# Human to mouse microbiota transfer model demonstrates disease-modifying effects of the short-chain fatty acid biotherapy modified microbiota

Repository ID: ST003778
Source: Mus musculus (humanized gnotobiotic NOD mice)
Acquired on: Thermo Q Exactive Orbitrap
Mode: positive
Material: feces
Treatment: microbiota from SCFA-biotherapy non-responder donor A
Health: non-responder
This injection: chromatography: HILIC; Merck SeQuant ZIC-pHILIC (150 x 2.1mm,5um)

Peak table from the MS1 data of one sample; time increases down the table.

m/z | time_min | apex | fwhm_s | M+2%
374.2370 | 19.95 | 1.3e6 | 89 | -
145.1202 | 19.97 | 5.5e6 | 17 | -
290.1508 | 19.97 | 1.3e6 | 25 | -
207.1135 | 19.98 | 4.0e6 | 30 | -
305.1711 | 19.98 | 1.7e6 | 38 | -
147.1131 | 20.00 | 3.5e6 | 26 | -
228.1699 | 20.00 | 2.0e6 | 23 | -
326.2081 | 20.05 | 1.7e6 | 37 | -
454.2198 | 20.05 | 1.3e6 | 25 | -
318.1816 | 20.05 | 1.3e6 | 34 | -
260.1495 | 20.06 | 3.8e6 | 47 | -
256.1661 | 20.06 | 3.5e6 | 25 | -
368.2181 | 20.06 | 1.4e6 | 51 | -
288.1711 | 20.06 | 1.4e6 | 35 | -
284.1975 | 20.06 | 1.2e6 | 28 | -
377.1973 | 20.08 | 2.2e6 | 24 | -
179.0927 | 20.08 | 2.1e6 | 22 | -
139.1234 | 20.08 | 1.9e6 | 36 | -
335.1608 | 20.08 | 1.2e6 | 42 | -
206.1393 | 20.09 | 2.9e6 | 27 | -
435.2608 | 20.09 | 1.2e6 | 21 | -
302.1867 | 20.11 | 1.2e6 | 33 | -
370.2338 | 20.13 | 4.6e6 | 22 | -
357.1788 | 20.13 | 4.2e6 | 17 | -
257.1614 | 20.13 | 1.4e6 | 18 | -
387.1899 | 20.13 | 1.3e6 | 24 | -
274.2130 | 20.14 | 4.0e6 | 16 | -
325.1395 | 20.14 | 1.5e6 | 23 | -
296.1498 | 20.14 | 1.4e6 | 44 | -
331.1484 | 20.17 | 1.4e6 | 34 | -
138.1118 | 20.17 | 1.4e6 | 17 | -
349.1956 | 20.17 | 1.3e6 | 25 | -
215.6556 | 20.20 | 3.2e6 | 13 | -
303.1679 | 20.20 | 2.7e6 | 14 | -
246.1348 | 20.20 | 2.5e6 | 24 | -
267.1346 | 20.20 | 2.0e6 | 34 | -
334.2132 | 20.20 | 1.2e6 | 25 | -
362.2011 | 20.22 | 4.2e6 | 24 | -
394.1724 | 20.22 | 1.6e6 | 22 | -
348.1923 | 20.23 | 5.7e6 | 23 | -
137.1076 | 20.23 | 2.9e6 | 34 | -
466.2756 | 20.23 | 1.3e6 | 9 | -
337.1756 | 20.25 | 2.6e6 | 24 | -
449.2406 | 20.25 | 1.6e6 | 24 | -
306.1816 | 20.25 | 1.6e6 | 35 | -
425.2141 | 20.25 | 1.5e6 | 60 | -
227.1498 | 20.25 | 1.4e6 | 24 | -
264.1714 | 20.27 | 3.7e6 | 29 | -
412.2088 | 20.27 | 1.3e6 | 29 | -
465.2716 | 20.28 | 4.4e6 | 14 | -
336.1921 | 20.28 | 2.6e6 | 31 | -
299.1429 | 20.28 | 1.5e6 | 16 | -
374.2042 | 20.28 | 1.2e6 | 23 | -
282.1818 | 20.30 | 5.4e6 | 26 | -
328.1996 | 20.30 | 2.7e6 | 31 | -
263.1612 | 20.30 | 2.2e6 | 17 | -
394.1978 | 20.30 | 1.2e6 | 28 | -
168.1023 | 20.30 | 1.2e6 | 25 | -
367.1860 | 20.31 | 2.8e6 | 22 | -
392.2184 | 20.33 | 3.4e6 | 18 | -
155.1183 | 20.33 | 2.3e6 | 20 | -
369.1657 | 20.33 | 1.5e6 | 55 | -
399.1969 | 20.38 | 1.7e6 | 15 | -
224.1762 | 20.38 | 1.2e6 | 21 | -
280.1660 | 20.39 | 3.4e6 | 18 | -
292.1519 | 20.39 | 1.9e6 | 19 | -
305.1502 | 20.39 | 1.8e6 | 33 | -
179.1184 | 20.41 | 3.0e6 | 64 | -
182.1294 | 20.41 | 2.4e6 | 24 | -
351.2508 | 20.41 | 1.3e6 | 9 | -
421.1970 | 20.41 | 1.3e6 | 17 | -
151.6057 | 20.41 | 1.3e6 | 8 | -
322.1767 | 20.42 | 2.8e6 | 48 | -
391.2345 | 20.42 | 2.5e6 | 19 | -
418.2197 | 20.42 | 2.3e6 | 17 | -
286.1767 | 20.42 | 1.2e6 | 21 | -
445.2422 | 20.44 | 2.3e6 | 16 | -
276.1708 | 20.44 | 1.6e6 | 24 | -
426.2232 | 20.44 | 1.4e6 | 23 | -
395.2022 | 20.45 | 1.6e6 | 47 | -
356.1823 | 20.47 | 3.9e6 | 20 | -
325.1763 | 20.47 | 2.5e6 | 27 | -
366.2019 | 20.47 | 1.7e6 | 37 | -
322.6794 | 20.47 | 1.6e6 | 15 | -
312.1920 | 20.49 | 4.8e6 | 24 | -
125.1076 | 20.49 | 1.4e6 | 31 | -
324.1450 | 20.49 | 1.4e6 | 53 | -
302.2442 | 20.50 | 2.6e6 | 12 | -
201.1240 | 20.52 | 5.7e6 | 27 | -
373.1731 | 20.52 | 3.9e6 | 31 | -
224.1288 | 20.52 | 3.0e6 | 43 | -
149.1077 | 20.52 | 2.8e6 | 51 | -
338.1461 | 20.52 | 2.6e6 | 26 | -
295.1657 | 20.52 | 2.6e6 | 40 | -
301.1760 | 20.52 | 2.5e6 | 36 | -
398.2276 | 20.52 | 2.1e6 | 19 | -
296.1612 | 20.52 | 2.1e6 | 16 | -
399.1187 | 20.52 | 1.5e6 | 12 | -
384.2126 | 20.53 | 4.0e6 | 31 | -
217.1552 | 20.53 | 2.5e6 | 14 | -
242.1502 | 20.53 | 2.3e6 | 14 | -
331.1864 | 20.53 | 1.9e6 | 35 | -
421.2452 | 20.53 | 1.6e6 | 15 | -
179.1290 | 20.53 | 1.5e6 | 12 | -
327.1917 | 20.55 | 4.9e6 | 16 | -
340.1875 | 20.55 | 2.9e6 | 27 | -
404.2508 | 20.55 | 1.4e6 | 15 | -
402.2345 | 20.55 | 1.3e6 | 17 | -
437.2038 | 20.56 | 5.5e6 | 14 | -
359.1633 | 20.56 | 1.7e6 | 22 | -
294.6773 | 20.56 | 1.5e6 | 21 | -
153.1026 | 20.58 | 6.0e6 | 27 | -
104.0994 | 20.58 | 1.4e6 | 8 | -
383.2282 | 20.60 | 2.4e6 | 11 | -
233.1501 | 20.60 | 2.2e6 | 20 | -
451.2559 | 20.61 | 2.7e6 | 11 | -
428.2131 | 20.63 | 1.9e6 | 22 | -
357.2498 | 20.63 | 1.8e6 | 14 | -
302.1714 | 20.64 | 6.3e6 | 16 | -
310.1764 | 20.64 | 2.4e6 | 24 | -
293.1609 | 20.66 | 5.5e6 | 23 | -
272.1726 | 20.66 | 1.2e6 | 14 | -
377.2189 | 20.67 | 3.5e6 | 15 | -
407.2293 | 20.67 | 3.5e6 | 15 | -
251.1396 | 20.67 | 3.2e6 | 22 | -
340.1396 | 20.67 | 1.5e6 | 41 | -
228.1341 | 20.67 | 1.4e6 | 22 | -
372.2129 | 20.69 | 5.3e6 | 30 | -
341.2193 | 20.69 | 4.4e6 | 11 | -
371.1814 | 20.69 | 3.4e6 | 52 | -
367.2343 | 20.69 | 3.2e6 | 16 | -
191.1396 | 20.69 | 3.2e6 | 19 | -
364.1871 | 20.69 | 2.6e6 | 46 | -
229.1188 | 20.69 | 1.8e6 | 20 | -
218.1393 | 20.69 | 1.6e6 | 81 | -
104.1145 | 20.69 | 1.3e6 | 14 | -
275.1606 | 20.71 | 1.4e6 | 23 | -
299.1794 | 20.71 | 1.4e6 | 21 | -
316.1870 | 20.72 | 1.4e6 | 17 | -
159.6235 | 20.72 | 1.4e6 | 15 | -
355.1863 | 20.74 | 2.6e6 | 44 | -
359.2012 | 20.74 | 2.5e6 | 29 | -
249.1452 | 20.74 | 1.6e6 | 14 | -
385.1967 | 20.74 | 1.2e6 | 53 | -
401.2509 | 20.75 | 3.2e6 | 10 | -
274.1394 | 20.75 | 3.0e6 | 50 | -
281.1501 | 20.75 | 3.0e6 | 24 | -
353.1702 | 20.75 | 2.1e6 | 15 | -
273.1279 | 20.75 | 1.2e6 | 17 | -
132.1155 | 20.75 | 1.2e6 | 16 | -
116.1072 | 20.77 | 5.0e6 | 19 | -
324.1918 | 20.77 | 3.1e6 | 28 | -
243.1703 | 20.77 | 1.9e6 | 19 | -
278.1867 | 20.77 | 1.4e6 | 22 | -
250.1556 | 20.78 | 4.0e6 | 16 | -
326.1713 | 20.78 | 1.9e6 | 14 | -
361.1759 | 20.78 | 1.7e6 | 20 | -
346.1707 | 20.78 | 1.5e6 | 11 | -
164.1074 | 20.78 | 1.2e6 | 41 | -
411.2358 | 20.80 | 5.2e6 | 10 | -
165.1027 | 20.80 | 4.0e6 | 56 | -
316.1614 | 20.80 | 2.8e6 | 24 | -
102.0915 | 20.80 | 2.0e6 | 19 | -
194.1182 | 20.81 | 2.1e6 | 165 | -
333.1778 | 20.81 | 1.5e6 | 26 | -
200.1400 | 20.83 | 3.2e6 | 20 | -
232.0973 | 20.83 | 1.9e6 | 56 | -
381.1654 | 20.83 | 1.6e6 | 11 | -
271.0930 | 20.83 | 1.5e6 | 208 | -
352.1870 | 20.85 | 5.9e6 | 23 | -
357.2249 | 20.85 | 5.5e6 | 12 | -
336.1734 | 20.85 | 1.6e6 | 17 | -
279.1343 | 20.85 | 1.3e6 | 19 | -
413.2517 | 20.86 | 2.4e6 | 15 | -
117.1024 | 20.88 | 3.8e6 | 21 | -
401.2416 | 20.88 | 2.6e6 | 11 | -
255.6557 | 20.88 | 1.5e6 | 11 | -
283.1657 | 20.89 | 6.1e6 | 36 | -
287.6695 | 20.89 | 3.8e6 | 17 | -
348.1863 | 20.89 | 2.5e6 | 12 | -
100.0758 | 20.89 | 2.2e6 | 20 | -
355.2062 | 20.89 | 1.8e6 | 23 | -
301.1882 | 20.91 | 3.3e6 | 20 | -
399.1751 | 20.91 | 3.1e6 | 33 | -
355.2340 | 20.91 | 1.8e6 | 13 | -
403.2073 | 20.91 | 1.7e6 | 21 | -
272.1973 | 20.92 | 1.3e6 | 19 | -
323.1595 | 20.94 | 3.7e6 | 17 | -
402.2229 | 20.94 | 2.5e6 | 14 | -
265.1186 | 20.96 | 2.5e6 | 29 | -
431.2616 | 20.96 | 1.6e6 | 16 | -
527.2359 | 20.96 | 1.6e6 | 11 | -
331.1979 | 20.96 | 1.5e6 | 14 | -
306.1341 | 20.96 | 1.3e6 | 44 | -
417.2460 | 20.96 | 1.2e6 | 15 | -
370.1977 | 20.97 | 2.9e6 | 33 | -
393.1933 | 20.97 | 1.4e6 | 18 | -
266.1497 | 20.99 | 3.7e6 | 10 | -
228.1705 | 20.99 | 1.6e6 | 26 | -
303.1693 | 20.99 | 1.4e6 | 16 | -
